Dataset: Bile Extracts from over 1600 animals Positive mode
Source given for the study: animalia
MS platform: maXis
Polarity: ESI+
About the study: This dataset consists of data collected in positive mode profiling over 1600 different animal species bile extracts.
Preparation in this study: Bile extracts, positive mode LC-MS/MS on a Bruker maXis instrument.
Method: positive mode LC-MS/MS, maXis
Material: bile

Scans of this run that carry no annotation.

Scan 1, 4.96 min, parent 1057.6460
464.2769, 75
502.3029, 52
504.3090, 121
505.3154, 46
520.3073, 88
522.3210, 999
523.3236, 247
524.3292, 88
540.3331, 188
541.3382, 60

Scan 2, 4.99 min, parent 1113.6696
502.2969, 752
503.3013, 258
504.3002, 111
520.3073, 999
521.3116, 332
522.3214, 458
523.3257, 135
538.3180, 290
539.3187, 114
540.3354, 151

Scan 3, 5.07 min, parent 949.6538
201.1630, 27
502.2969, 22
504.3132, 38
520.3035, 26
522.3232, 999
523.3269, 337
524.3279, 103
525.3270, 18
540.3320, 69
541.3408, 23

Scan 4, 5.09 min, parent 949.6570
401.3366, 35
502.2981, 62
504.3129, 155
505.3170, 57
520.3004, 67
522.3253, 999
523.3281, 290
524.3279, 141
540.3355, 60
622.0273, 78

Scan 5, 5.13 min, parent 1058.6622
381.3139, 17
383.3292, 16
504.3127, 59
505.3182, 17
506.3283, 999
507.3314, 312
508.3297, 88
524.3393, 112
525.3436, 33
542.3512, 19

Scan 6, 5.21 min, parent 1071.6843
506.3280, 999
507.3325, 341
508.3295, 95
509.3315, 20
524.3413, 391
525.3422, 125
526.3405, 39
542.3475, 141
543.3532, 35
564.3307, 36

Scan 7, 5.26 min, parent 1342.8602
506.3302, 999
507.3324, 301
508.3320, 98
524.3396, 731
525.3433, 220
526.3342, 69
542.3492, 355
543.3531, 134
1083.7014, 185
1084.7092, 147

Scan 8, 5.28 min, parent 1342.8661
506.3289, 999
507.3357, 393
508.3430, 95
524.3405, 822
525.3446, 267
526.3396, 84
542.3495, 393
543.3547, 116
1083.6904, 235
1084.6990, 184

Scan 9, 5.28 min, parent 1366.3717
506.3294, 999
507.3313, 335
524.3389, 555
525.3438, 219
542.3491, 323
564.3319, 833
565.3320, 281
1083.7036, 187
1105.6749, 178
1106.6940, 159

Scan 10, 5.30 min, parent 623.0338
393.9696, 248
413.9781, 161
415.9729, 137
455.9872, 207
475.9915, 217
477.9919, 388
540.0052, 999
541.0043, 125
558.0164, 324
623.0327, 847

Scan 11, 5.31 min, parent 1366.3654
506.3284, 999
507.3304, 310
524.3395, 622
525.3433, 227
542.3462, 277
564.3328, 833
565.3386, 288
1083.6976, 251
1105.6852, 186
1106.6940, 155

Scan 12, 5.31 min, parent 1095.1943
506.3287, 999
507.3307, 265
508.3269, 103
524.3401, 393
525.3461, 112
542.3503, 121
546.3279, 86
564.3315, 660
565.3328, 214
566.3318, 70

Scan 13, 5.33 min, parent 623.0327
393.9690, 228
413.9750, 147
415.9757, 141
455.9862, 204
475.9930, 256
477.9893, 417
540.0052, 999
541.0095, 129
558.0155, 334
623.0316, 971

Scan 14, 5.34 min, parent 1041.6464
161.1323, 35
464.2843, 169
465.2890, 57
466.2838, 37
506.3306, 999
507.3300, 368
508.3317, 98
524.3190, 39
524.3504, 38
525.3406, 34

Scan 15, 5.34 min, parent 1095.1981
506.3303, 999
507.3319, 250
508.3284, 74
524.3396, 374
525.3401, 86
542.3495, 114
546.3239, 97
564.3315, 632
565.3320, 227
566.3304, 71

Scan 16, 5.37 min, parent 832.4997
506.3323, 999
507.3355, 325
508.3351, 93
528.3129, 407
546.3267, 280
547.3231, 157
564.3315, 701
565.3370, 182
566.3394, 87
586.3191, 154

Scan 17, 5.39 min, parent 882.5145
104.1075, 203
184.0723, 578
185.0757, 34
450.2917, 66
468.3054, 999
469.3092, 244
470.3169, 37
506.3313, 28
528.3069, 27
529.2999, 26

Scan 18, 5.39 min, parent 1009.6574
104.1056, 67
184.0733, 173
450.2932, 42
451.3005, 16
468.3058, 999
469.3089, 248
470.3149, 35
490.2895, 19
506.3332, 32
508.3307, 13

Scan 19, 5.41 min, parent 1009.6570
104.1077, 119
184.0746, 207
450.2957, 67
468.3065, 999
469.3113, 250
470.3161, 47
506.3346, 103
507.3276, 36
528.3083, 33
546.3199, 35

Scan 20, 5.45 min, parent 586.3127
184.0722, 40
187.0779, 30
550.2528, 25
550.3008, 29
566.2686, 26
580.2957, 24
583.3082, 25
584.2362, 25
584.3062, 43
586.3119, 999

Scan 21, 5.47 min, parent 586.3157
184.0652, 38
185.0824, 20
337.2175, 19
550.2579, 19
568.3149, 31
580.2940, 19
581.2421, 18
583.2893, 35
584.2961, 42
586.3158, 999

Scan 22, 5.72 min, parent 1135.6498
184.0731, 91
313.2725, 76
520.3390, 999
521.3419, 294
532.3040, 171
533.3074, 64
580.3248, 79
598.3354, 93
616.3466, 262
617.3492, 102

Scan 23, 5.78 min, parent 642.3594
111.1179, 37
135.1139, 41
184.0726, 34
188.0882, 52
220.0367, 125
304.0752, 42
313.2710, 38
339.2869, 999
340.2906, 273
434.2360, 35

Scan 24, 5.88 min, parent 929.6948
104.1065, 145
105.1088, 18
184.0728, 378
185.0778, 25
313.2680, 16
478.3302, 59
479.3265, 20
496.3370, 999
497.3432, 280
498.3402, 39

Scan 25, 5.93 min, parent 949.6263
104.1054, 128
184.0724, 390
185.0742, 24
313.2742, 102
454.2880, 61
478.3267, 76
496.3385, 999
497.3407, 287
498.3402, 55
518.3210, 48

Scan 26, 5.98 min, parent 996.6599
104.1064, 92
184.0727, 210
185.0771, 13
465.3030, 62
478.3266, 55
479.3323, 14
496.3376, 999
497.3419, 306
498.3445, 56
518.3228, 24

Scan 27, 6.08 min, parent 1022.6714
104.1066, 148
184.0731, 310
496.3351, 118
497.3398, 60
505.2920, 55
518.3220, 167
519.3199, 66
522.3531, 999
523.3555, 343
524.3647, 80

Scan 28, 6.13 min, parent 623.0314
393.9716, 244
413.9742, 142
415.9766, 199
455.9855, 183
475.9953, 257
477.9870, 425
540.0054, 936
541.0060, 142
558.0146, 296
623.0291, 999

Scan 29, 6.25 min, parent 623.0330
321.2406, 169
331.9526, 169
393.9673, 235
413.9734, 168
455.9909, 225
475.9935, 197
477.9884, 348
540.0049, 999
558.0150, 371
623.0315, 979

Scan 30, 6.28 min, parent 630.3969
122.0593, 173
140.0710, 254
152.0703, 179
170.0806, 171
188.0914, 999
206.1020, 216
220.0373, 285
317.2068, 404
335.1247, 308
546.3535, 394

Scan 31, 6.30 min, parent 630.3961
122.0590, 274
140.0697, 285
152.0708, 184
170.0818, 217
188.0914, 999
206.1030, 265
220.0360, 311
528.3443, 182
546.3536, 411
547.3558, 143

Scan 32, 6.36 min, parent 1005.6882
104.1063, 69
184.0724, 688
185.0749, 42
341.3049, 64
482.3230, 34
506.3591, 51
524.3693, 999
525.3724, 317
526.2865, 34
526.3777, 60

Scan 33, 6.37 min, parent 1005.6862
104.1065, 84
184.0727, 213
185.0773, 12
506.3589, 47
507.3620, 13
524.3693, 999
525.3724, 280
526.3741, 48

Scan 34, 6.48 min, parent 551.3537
104.1069, 105
184.0725, 527
185.0749, 38
207.9977, 23
341.3019, 55
342.3029, 20
461.2576, 44
462.2353, 21
489.2809, 47
551.3543, 999

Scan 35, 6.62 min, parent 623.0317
283.0173, 174
393.9700, 222
413.9763, 177
415.9670, 172
455.9874, 239
475.9893, 148
477.9900, 431
540.0054, 975
558.0150, 374
623.0313, 999

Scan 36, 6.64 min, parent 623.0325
283.0215, 164
393.9713, 204
413.9683, 154
415.9738, 150
455.9896, 209
475.9937, 202
477.9880, 340
540.0084, 999
558.0206, 258
623.0260, 812

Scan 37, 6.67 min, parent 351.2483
124.9953, 68
184.0725, 999
185.0652, 60
264.2689, 674
265.2729, 185

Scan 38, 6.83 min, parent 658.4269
122.0595, 315
140.0716, 300
152.0681, 180
170.0764, 130
188.0902, 999
202.0258, 151
206.0993, 245
220.0332, 413
556.3799, 211
574.3895, 295

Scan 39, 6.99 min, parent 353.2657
104.1026, 36
124.9808, 43
125.0030, 189
183.9964, 30
184.0727, 999
185.0673, 40
186.0806, 38
256.2567, 63
264.2675, 705
265.2672, 220

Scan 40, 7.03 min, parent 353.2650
98.9846, 43
124.9948, 62
184.0719, 999
185.0743, 101
245.2185, 34
256.2594, 43
264.2688, 725
265.2657, 99
293.2043, 40
351.2522, 37

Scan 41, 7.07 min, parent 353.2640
121.0981, 64
125.0002, 106
184.0713, 999
185.0784, 190
256.2600, 62
264.2684, 803
265.2688, 192
313.2073, 144
331.2008, 72
353.2632, 447

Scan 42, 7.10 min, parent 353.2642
95.0885, 65
125.0010, 335
168.0230, 56
184.0258, 78
184.0733, 999
185.0783, 102
264.2683, 739
265.2704, 249
331.2202, 149
353.2652, 262

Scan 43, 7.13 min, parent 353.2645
98.9867, 59
107.0868, 38
123.0813, 40
124.9985, 78
179.0996, 40
184.0733, 999
185.0781, 92
264.2654, 534
265.2703, 56
353.2627, 121

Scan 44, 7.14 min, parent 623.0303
331.9523, 180
393.9726, 233
413.9792, 224
415.9719, 171
455.9852, 196
475.9963, 198
477.9887, 389
540.0059, 999
558.0179, 362
623.0309, 992

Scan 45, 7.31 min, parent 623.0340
351.9579, 162
393.9712, 282
413.9779, 171
415.9759, 150
455.9865, 244
475.9934, 224
477.9922, 449
540.0029, 899
558.0209, 381
623.0302, 999

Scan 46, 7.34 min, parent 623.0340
331.9527, 165
393.9706, 209
413.9753, 167
415.9683, 164
455.9825, 196
475.9933, 247
477.9870, 421
540.0075, 999
558.0168, 318
623.0347, 868

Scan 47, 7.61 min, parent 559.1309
223.0622, 29
224.0631, 31
225.0429, 67
226.0549, 26
227.0355, 37
300.0629, 29
301.0609, 37
357.0713, 28
501.3263, 46
559.1310, 999

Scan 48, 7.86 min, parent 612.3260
134.0591, 165
152.0694, 999
153.0534, 72
153.0759, 77
176.9914, 57
272.0291, 65
341.2987, 75
443.2489, 209
444.2596, 73
594.3221, 130

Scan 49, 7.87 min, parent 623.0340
331.9564, 237
393.9692, 271
413.9706, 194
455.9827, 243
475.9862, 250
477.9879, 445
540.0031, 999
541.0095, 169
558.0189, 309
623.0283, 976

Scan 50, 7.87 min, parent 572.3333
134.0613, 330
136.0711, 278
152.0732, 154
232.0329, 157
288.0545, 106
306.0667, 361
307.0788, 120
341.3027, 999
342.3099, 130
554.3226, 97

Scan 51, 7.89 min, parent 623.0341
331.9551, 133
393.9651, 222
413.9830, 134
415.9701, 135
455.9899, 229
475.9869, 226
477.9885, 386
540.0047, 827
558.0177, 331
623.0309, 999

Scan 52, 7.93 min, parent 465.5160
124.0977, 28
159.1197, 28
161.0972, 43
199.0241, 31
229.2129, 27
243.1446, 31
269.2925, 30
463.5052, 32
465.5143, 999

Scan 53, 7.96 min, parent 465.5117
191.0241, 62
329.2393, 138
423.2657, 160
423.3217, 990
424.3215, 338
425.2728, 66
425.3126, 67
441.3298, 292
463.2857, 67
465.5104, 999

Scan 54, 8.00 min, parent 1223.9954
423.3214, 999
424.3252, 307
425.3300, 42
441.3320, 342
442.3363, 105
443.3351, 12
464.3478, 67
465.3505, 18
823.6596, 38
824.6629, 21

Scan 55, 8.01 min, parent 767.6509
146.9831, 22
184.0740, 118
339.2747, 20
341.3170, 21
367.3174, 999
368.3193, 243
369.3215, 66
423.3093, 20
625.4939, 39
627.5107, 19

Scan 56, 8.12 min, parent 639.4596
195.0945, 124
257.1065, 106
264.2632, 213
335.2194, 492
336.2185, 138
355.2565, 108
636.1616, 244
637.0983, 156
637.1473, 415
639.4586, 999

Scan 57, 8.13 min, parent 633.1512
225.0384, 45
227.0479, 42
264.2688, 66
299.0576, 50
300.0654, 54
329.2370, 45
357.0664, 78
358.0579, 60
631.4527, 52
633.1490, 999

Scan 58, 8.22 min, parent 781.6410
146.9823, 35
184.0741, 320
301.1404, 112
302.1420, 27
391.3153, 26
391.3657, 103
413.2647, 999
414.2668, 229
415.2663, 48
597.4874, 26

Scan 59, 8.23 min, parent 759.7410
124.9988, 20
148.0021, 29
184.0730, 999
185.0727, 39
369.3879, 61
370.3783, 24
391.3639, 612
392.3663, 145
393.2967, 53
486.2636, 44

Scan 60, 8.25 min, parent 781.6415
146.9800, 128
184.0714, 857
185.0768, 54
301.1362, 162
391.3651, 149
392.3640, 66
413.2665, 999
414.2677, 313
526.2556, 71
597.4749, 45

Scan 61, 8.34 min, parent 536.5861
130.1568, 999
147.9827, 331
155.1520, 355
164.0258, 327
264.2740, 427
282.2824, 370
284.8088, 327
413.2662, 346
441.3337, 437
495.3066, 572

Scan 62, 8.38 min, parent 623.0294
331.9527, 151
393.9675, 228
413.9787, 174
455.9875, 234
457.9809, 126
475.9894, 178
477.9853, 380
540.0114, 999
558.0085, 341
623.0318, 738

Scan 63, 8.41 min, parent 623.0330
351.9537, 121
393.9642, 158
393.9749, 162
413.9780, 168
455.9856, 224
475.9867, 158
477.9874, 351
540.0073, 826
558.0205, 277
623.0328, 999

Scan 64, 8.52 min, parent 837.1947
146.9823, 204
184.0731, 683
225.0400, 286
239.1010, 257
240.1005, 184
299.0633, 502
355.0627, 255
356.0739, 387
357.0703, 252
837.1927, 999

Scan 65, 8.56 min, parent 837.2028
184.0755, 999
225.0390, 197
226.9515, 291
239.0918, 261
299.0576, 330
300.0600, 205
355.0588, 208
356.0711, 249
652.5561, 150
661.5212, 170

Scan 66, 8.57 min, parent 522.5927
104.1045, 17
124.9989, 33
147.9998, 17
184.0731, 212
185.0749, 16
240.2704, 29
270.3123, 28
298.3473, 49
486.2747, 20
522.5961, 999

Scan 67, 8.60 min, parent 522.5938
104.1056, 28
148.0086, 13
184.0729, 148
240.2669, 16
268.3051, 13
270.3130, 33
271.3174, 14
296.3301, 14
298.3500, 35
522.5947, 999

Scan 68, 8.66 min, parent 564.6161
130.1572, 28
148.0028, 60
158.9532, 29
184.8902, 31
186.2196, 28
200.9510, 23
211.2151, 81
226.9473, 59
528.3180, 74
564.6140, 999

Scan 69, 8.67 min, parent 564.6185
130.1600, 54
148.0055, 70
158.9653, 57
226.8877, 20
226.9597, 59
267.2513, 26
379.4166, 25
528.3005, 40
529.3211, 23
564.6168, 999

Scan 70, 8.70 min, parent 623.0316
290.9289, 144
393.9689, 272
413.9858, 162
415.9615, 156
455.9806, 159
475.9935, 260
477.9865, 368
540.0046, 777
558.0103, 202
623.0291, 999

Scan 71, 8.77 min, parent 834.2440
167.0548, 438
184.0690, 440
225.0448, 475
239.0941, 725
240.0952, 266
241.0972, 245
299.0584, 766
355.0692, 999
356.0740, 443
359.0243, 346

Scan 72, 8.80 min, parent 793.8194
164.0107, 123
184.0739, 300
186.2214, 162
397.3032, 69
397.4116, 999
398.4163, 243
399.4250, 66
469.3605, 63
649.5074, 95
651.5290, 100

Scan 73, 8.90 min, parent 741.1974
167.0576, 544
225.0368, 220
239.0916, 248
299.0592, 999
300.0654, 150
301.0600, 238
344.9780, 189
355.0690, 238
359.0256, 502
360.0229, 210

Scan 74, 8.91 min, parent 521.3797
104.1000, 269
148.0094, 487
184.0749, 999
200.9516, 206
240.2728, 546
314.2660, 206
327.2425, 260
486.2659, 306
518.3824, 274
521.3843, 282

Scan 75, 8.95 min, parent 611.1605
135.0032, 151
189.0396, 41
200.9505, 235
216.9203, 65
270.9813, 57
480.8504, 40
544.2242, 55
544.2758, 74
545.2529, 50
611.1632, 999

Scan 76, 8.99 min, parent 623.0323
226.9540, 244
311.2956, 234
331.9563, 220
340.3503, 204
455.9865, 247
475.9926, 356
477.9804, 330
540.0026, 999
558.0190, 318
623.0366, 956

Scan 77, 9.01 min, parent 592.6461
158.9649, 42
184.8846, 66
239.2514, 45
252.8716, 107
264.2695, 52
299.0546, 64
320.8594, 53
421.2383, 44
590.5754, 43
592.6492, 999

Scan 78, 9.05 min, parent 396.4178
140.1111, 33
158.1905, 32
158.9672, 44
186.2235, 255
200.1984, 89
201.1991, 41
228.2318, 126
229.2362, 34
284.2990, 40
396.4140, 999

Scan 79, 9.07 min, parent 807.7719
146.9814, 50
184.0737, 106
186.2247, 38
200.9540, 27
383.3285, 256
384.3338, 50
425.4440, 999
426.4479, 236
427.4442, 64
621.4873, 44

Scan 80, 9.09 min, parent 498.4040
158.9641, 125
184.0660, 39
188.1158, 15
190.0976, 17
191.1046, 79
226.9468, 69
470.4097, 112
471.4146, 68
496.3403, 18
498.4026, 999

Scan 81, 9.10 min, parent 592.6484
120.9858, 28
184.8866, 43
211.2057, 27
252.8817, 55
268.3023, 35
313.2717, 30
408.4504, 31
589.4312, 33
590.4710, 30
592.6523, 999

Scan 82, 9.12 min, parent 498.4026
158.9642, 323
159.9702, 45
184.0790, 65
188.1273, 39
191.1114, 53
226.9461, 235
470.3964, 107
471.4066, 65
496.4041, 55
498.4075, 999

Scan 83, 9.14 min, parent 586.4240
302.1535, 171
303.1599, 189
484.3622, 69
540.3627, 105
540.4239, 433
541.4231, 199
542.4342, 109
568.4202, 145
569.4329, 122
586.4291, 999

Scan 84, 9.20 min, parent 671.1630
223.0648, 62
225.0480, 45
299.0433, 96
299.0662, 142
323.2033, 43
355.0719, 83
357.0648, 76
361.0352, 52
668.8147, 49
671.1680, 999

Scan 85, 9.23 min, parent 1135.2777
226.9476, 26
239.0977, 47
300.0632, 23
358.0622, 32
359.0261, 28
667.2089, 21
1132.7909, 24
1133.0320, 35
1133.2738, 999
1135.2712, 929

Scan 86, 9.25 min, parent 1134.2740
167.0540, 46
216.9101, 38
226.9366, 50
239.0880, 46
302.0368, 42
355.0632, 54
430.0775, 56
431.0825, 40
432.0760, 38
1134.2719, 999

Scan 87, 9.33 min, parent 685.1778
158.9616, 100
216.9216, 127
224.0627, 67
226.9475, 92
299.0674, 80
399.2522, 71
402.2507, 71
560.5129, 166
683.5111, 230
685.1769, 999

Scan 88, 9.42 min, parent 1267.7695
1199.5580, 55
1199.6276, 90
1199.7800, 999
1200.5239, 93
1200.7927, 999
1201.6536, 58
1201.7410, 221
1201.7864, 311
1202.8093, 68

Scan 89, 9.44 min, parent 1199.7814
357.0723, 27
498.9036, 40
898.5015, 35
1063.2305, 45
1135.2997, 29
1197.7686, 42
1198.2020, 52
1198.2798, 27
1199.7720, 999

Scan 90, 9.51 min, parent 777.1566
200.9513, 108
223.0688, 63
225.0264, 68
226.9606, 95
299.0676, 68
303.0134, 62
356.0779, 103
453.4686, 117
454.4890, 87
777.1599, 999

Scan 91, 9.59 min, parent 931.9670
226.9527, 112
268.3040, 105
453.4766, 915
454.4836, 431
479.4030, 88
479.4940, 999
480.4291, 89
480.4926, 315
929.2308, 125
930.2137, 85

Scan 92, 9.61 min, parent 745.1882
158.9650, 169
226.9456, 196
270.9778, 136
297.1906, 77
336.9272, 84
419.2455, 71
673.6439, 134
674.6049, 71
743.1457, 88
745.1857, 999

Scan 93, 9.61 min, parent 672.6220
162.9062, 41
185.1010, 49
200.9502, 112
216.9191, 64
226.9467, 54
268.2939, 49
323.1901, 51
571.3886, 41
672.6256, 999

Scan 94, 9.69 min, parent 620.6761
393.9664, 113
477.9928, 152
540.0032, 264
553.4202, 87
558.0200, 100
617.1309, 362
618.1356, 631
618.4537, 337
619.1274, 395
620.6754, 999

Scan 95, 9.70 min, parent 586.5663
100.0452, 468
158.9657, 999
216.9232, 774
219.0547, 707
226.9478, 725
243.9427, 671
244.9655, 589
502.5206, 464
530.5245, 707
531.5417, 571

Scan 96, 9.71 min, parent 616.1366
240.0920, 75
241.0937, 76
286.0117, 78
287.0063, 88
299.0582, 79
301.0559, 104
356.0671, 76
357.0645, 103
358.0733, 91
616.1371, 999

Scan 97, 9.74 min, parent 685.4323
685.2163, 15
685.4317, 999

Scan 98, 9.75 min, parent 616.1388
167.0562, 139
216.9119, 150
239.1008, 164
241.0928, 216
285.0052, 121
356.0686, 255
357.0681, 367
358.0684, 249
420.9919, 137
616.1371, 999

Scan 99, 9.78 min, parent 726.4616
685.4342, 999
686.4377, 447
687.4416, 103
688.4438, 15
726.4609, 13

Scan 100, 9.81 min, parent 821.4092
135.0050, 21
158.9625, 43
226.9493, 45
615.4968, 29
685.4347, 999
686.3182, 26
686.4351, 435
687.4417, 107
688.4474, 35
726.4551, 35

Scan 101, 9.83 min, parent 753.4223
216.9230, 131
226.9507, 156
495.2709, 108
551.3301, 85
615.4917, 361
616.5064, 205
617.5086, 73
685.4288, 999
686.4360, 512
687.4390, 81

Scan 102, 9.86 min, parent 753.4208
216.9224, 147
226.9505, 154
615.4951, 209
616.4988, 146
685.3338, 133
685.3569, 156
685.4349, 999
686.4386, 424
687.4265, 107
687.4495, 111

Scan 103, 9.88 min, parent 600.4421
158.9596, 273
200.9514, 219
226.9496, 329
302.1580, 478
540.4241, 586
541.3884, 110
541.4299, 267
542.4259, 119
568.4150, 219
600.4407, 999

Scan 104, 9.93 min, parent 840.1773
135.0024, 154
200.9497, 117
226.9035, 164
226.9507, 999
299.0635, 132
355.0702, 104
362.9241, 388
430.9068, 178
837.1827, 95
840.1697, 688

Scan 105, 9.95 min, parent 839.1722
158.9608, 112
223.0600, 63
226.9499, 410
294.9428, 69
299.0631, 62
355.0645, 103
356.0729, 55
362.9220, 104
430.9112, 81
839.1747, 999

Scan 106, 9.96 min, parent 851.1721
142.9405, 94
158.9575, 131
216.9106, 117
226.9551, 206
357.0594, 87
362.9217, 115
780.5682, 92
848.6531, 88
849.6503, 195
851.1808, 999

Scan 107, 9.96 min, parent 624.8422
158.9627, 143
216.9221, 144
218.9126, 99
226.9488, 128
477.9753, 93
539.9633, 117
540.0114, 172
621.8990, 78
622.0291, 999
623.0305, 209

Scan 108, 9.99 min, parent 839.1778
223.0639, 21
226.9517, 121
285.0086, 26
299.0628, 40
300.0667, 26
355.0659, 45
356.0659, 53
357.0678, 24
362.9250, 34
839.1778, 999

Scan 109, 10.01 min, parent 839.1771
223.0656, 39
226.9507, 277
299.0605, 54
301.0692, 34
355.0688, 46
356.0676, 69
357.0685, 56
362.9236, 100
430.9065, 54
839.1797, 999

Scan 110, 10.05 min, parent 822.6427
123.0673, 38
226.9518, 93
264.2723, 44
278.9460, 34
294.9420, 46
352.8884, 35
685.4316, 147
686.4419, 78
819.2024, 40
822.6525, 999

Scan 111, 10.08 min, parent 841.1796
158.9637, 138
200.9491, 63
226.9512, 999
294.9359, 88
362.9277, 290
430.9128, 229
838.2057, 113
839.0426, 73
839.1646, 726
841.1738, 481

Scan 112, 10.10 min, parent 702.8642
158.9617, 220
200.9570, 39
226.9061, 40
226.9504, 999
294.9388, 43
299.0504, 36
362.9274, 112
632.5212, 62
635.1573, 38
700.5718, 55

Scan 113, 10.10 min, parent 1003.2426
158.9632, 51
218.9158, 47
226.9508, 159
299.0594, 47
355.0728, 75
356.0458, 40
357.0663, 107
360.0309, 66
361.0268, 39
1003.2397, 999

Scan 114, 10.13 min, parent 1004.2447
158.9599, 60
226.9509, 290
294.9239, 61
355.0711, 48
356.0696, 57
357.0584, 49
361.0349, 48
362.9258, 57
372.1004, 47
1004.2390, 999

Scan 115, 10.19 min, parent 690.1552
225.0424, 41
239.0955, 55
241.0932, 40
299.0589, 41
360.0257, 67
361.0285, 106
362.0116, 41
686.4409, 48
687.4452, 44
690.1600, 999

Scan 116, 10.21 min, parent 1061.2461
158.9678, 96
226.9507, 365
241.0890, 59
355.0670, 82
356.0711, 80
362.9260, 79
854.5415, 63
855.5108, 91
1059.2561, 579
1061.2556, 999

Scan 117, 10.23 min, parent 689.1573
167.0539, 55
225.0432, 65
239.0929, 73
357.0679, 83
359.0209, 65
360.0249, 79
361.0241, 89
617.5096, 61
686.4341, 78
689.1566, 999

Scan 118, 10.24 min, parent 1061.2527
158.9621, 86
167.0566, 87
216.9224, 96
226.9547, 217
239.0938, 110
300.0598, 119
355.0714, 137
356.0690, 60
1059.2524, 817
1061.2540, 999
